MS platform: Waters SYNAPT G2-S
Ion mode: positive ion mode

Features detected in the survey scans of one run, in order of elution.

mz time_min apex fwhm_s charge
189.164 6.81 1.5e4 34 1
191.106 6.81 1.5e4 16 -
151.075 6.81 1.3e4 24 -
289.179 6.81 1.2e4 16 -
451.192 6.81 1.1e4 24 -
307.188 6.81 8.8e3 51 1
344.188 6.81 7.9e3 25 -
326.232 6.81 7.8e3 21 -
271.169 6.81 7.5e3 16 -
193.122 6.81 6.6e3 29 -
379.244 6.81 5.4e3 17 -
299.198 6.81 5.1e3 38 -
357.277 6.89 1.3e4 17 -
511.249 6.89 1.2e4 41 1
269.136 6.89 1.1e4 29 -
419.238 6.89 9.0e3 29 -
341.193 6.89 7.0e3 46 1
336.184 6.89 4.6e3 24 -
358.258 6.95 9.8e5 17 1
321.167 6.95 1.5e5 17 1
485.233 6.95 9.5e4 17 1
316.247 6.95 5.7e4 12 1
386.289 6.95 3.5e4 17 1
277.141 6.95 2.1e4 38 1
453.171 6.95 2.1e4 13 -
353.192 6.95 2.0e4 17 1
409.219 6.95 1.6e4 38 1
235.169 6.95 1.4e4 29 -
251.200 6.95 1.2e4 17 -
369.151 6.95 9.3e3 17 -
309.204 6.95 9.2e3 17 -
363.177 6.95 8.4e3 51 -
327.177 6.95 7.7e3 33 -
427.230 6.95 7.3e3 17 -
277.179 6.95 6.8e3 21 -
391.208 6.95 6.5e3 46 1
257.225 6.95 5.4e3 22 -
507.217 6.95 5.2e3 33 -
293.173 6.95 5.1e3 70 -
209.117 7.03 3.1e5 13 -
414.299 7.03 6.4e4 12 -
291.120 7.03 4.2e4 24 -
251.127 7.03 3.1e4 17 -
233.190 7.03 1.8e4 17 -
365.193 7.03 1.6e4 54 1
309.167 7.03 1.3e4 54 -
437.249 7.03 9.7e3 41 -
223.132 7.03 8.8e3 25 -
261.109 7.03 7.9e3 25 -
393.223 7.03 7.5e3 58 -
428.299 7.03 5.3e3 20 -
335.182 7.03 5.2e3 58 -
379.208 7.03 4.7e3 78 -
347.183 7.03 4.5e3 46 -
377.229 7.03 4.5e3 37 -
328.247 7.09 5.0e5 17 1
255.210 7.09 2.1e5 17 -
441.208 7.09 1.2e5 25 1
340.247 7.09 3.5e4 17 -
265.178 7.09 1.7e4 29 1
215.179 7.09 1.4e4 17 -
199.148 7.09 1.2e4 20 -
367.208 7.09 1.1e4 66 -
449.250 7.09 1.1e4 17 -
145.101 7.09 1.0e4 17 -
159.117 7.09 8.9e3 79 -
439.265 7.09 8.7e3 20 1
457.180 7.09 7.9e3 33 -
355.208 7.09 7.0e3 33 -
337.198 7.09 6.9e3 45 1
351.214 7.09 6.7e3 78 -
213.164 7.09 5.2e3 17 -
439.192 7.17 2.5e4 29 1
389.267 7.17 1.1e4 24 -
371.256 7.17 1.1e4 29 -
487.249 7.23 3.0e4 29 -
235.205 7.23 5.9e3 20 -
217.195 7.23 4.9e3 24 -
342.263 7.29 7.0e4 15 1
513.264 7.29 6.4e4 15 1
443.223 7.29 4.9e4 15 -
469.238 7.29 2.1e4 25 1
279.231 7.29 1.7e4 15 1
283.151 7.29 1.4e4 29 -
267.193 7.29 7.0e3 15 -
529.237 7.29 5.8e3 29 -
369.223 7.29 5.8e3 54 -
455.261 7.29 5.6e3 20 -
337.235 7.29 4.9e3 29 -
191.179 7.29 4.8e3 15 -
455.223 7.37 1.0e4 17 -
495.254 7.51 4.6e3 28 1
515.280 7.56 1.5e4 17 1
368.279 7.56 1.0e4 20 -
261.146 7.56 6.6e3 17 -
288.289 7.56 5.4e3 20 -
497.270 7.64 4.3e4 12 -
263.236 7.64 6.9e3 20 -
245.226 7.64 5.0e3 20 -
209.117 7.70 1.9e5 16 -
251.127 7.70 1.0e4 33 -
413.264 7.84 8.1e3 16 1
355.263 7.84 4.8e3 23 -
316.320 7.98 4.4e4 12 -
359.239 8.30 8.0e3 24 1
139.988 8.36 6.0e3 112 1
241.177 8.36 4.7e3 16 -
332.330 8.44 6.3e3 21 -
235.169 8.58 6.1e3 23 1
365.135 8.69 4.4e4 12 1
381.109 8.69 4.9e3 15 -
395.239 8.77 5.4e3 20 -
335.125 8.83 3.8e4 16 -
351.099 8.83 2.0e4 12 -
301.140 8.91 4.2e4 13 -
595.354 8.96 6.6e3 16 -
228.232 9.10 5.2e3 20 -
331.224 9.16 5.7e3 20 -
313.213 9.16 4.5e3 15 -
297.239 9.44 5.1e4 17 1
385.291 9.44 5.0e4 17 -
341.265 9.44 4.8e4 17 1
473.342 9.44 3.6e4 20 -
342.268 9.44 9.0e3 25 -
357.239 9.44 5.3e3 17 -
403.244 9.51 1.0e4 12 -
170.096 9.57 6.5e3 243 -
311.255 9.63 5.2e4 15 1
355.281 9.63 1.7e4 15 1
327.229 9.63 4.9e3 15 -
443.332 9.71 1.0e4 12 -
399.307 9.71 8.5e3 12 1
487.359 9.71 6.2e3 12 1
369.261 9.77 5.9e3 20 -
325.271 9.85 1.6e4 13 -
369.296 9.91 4.8e3 20 -
501.374 9.99 1.2e4 20 -
457.348 9.99 9.2e3 20 -
413.322 9.99 8.8e3 15 -
413.264 10.57 1.4e4 15 1
429.238 10.57 1.4e4 15 -
610.180 10.84 8.7e3 20 1
631.110 10.84 6.2e3 16 -
701.407 11.38 4.7e3 12 -
557.092 12.77 5.5e3 15 1
124.087 13.16 1.9e4 23 1
103.956 13.24 8.3e3 25 -
102.128 13.24 5.2e3 15 -
394.872 13.29 5.6e3 20 -
230.140 13.35 8.1e3 15 -
165.113 13.35 4.7e3 25 -
139.988 13.43 1.5e5 17 -
184.885 13.49 5.0e3 12 -
113.964 13.71 1.9e4 39 1
141.959 13.76 5.9e3 39 -
137.988 13.82 1.7e4 32 1
126.971 13.82 5.2e3 32 -
190.933 13.90 7.8e3 52 -
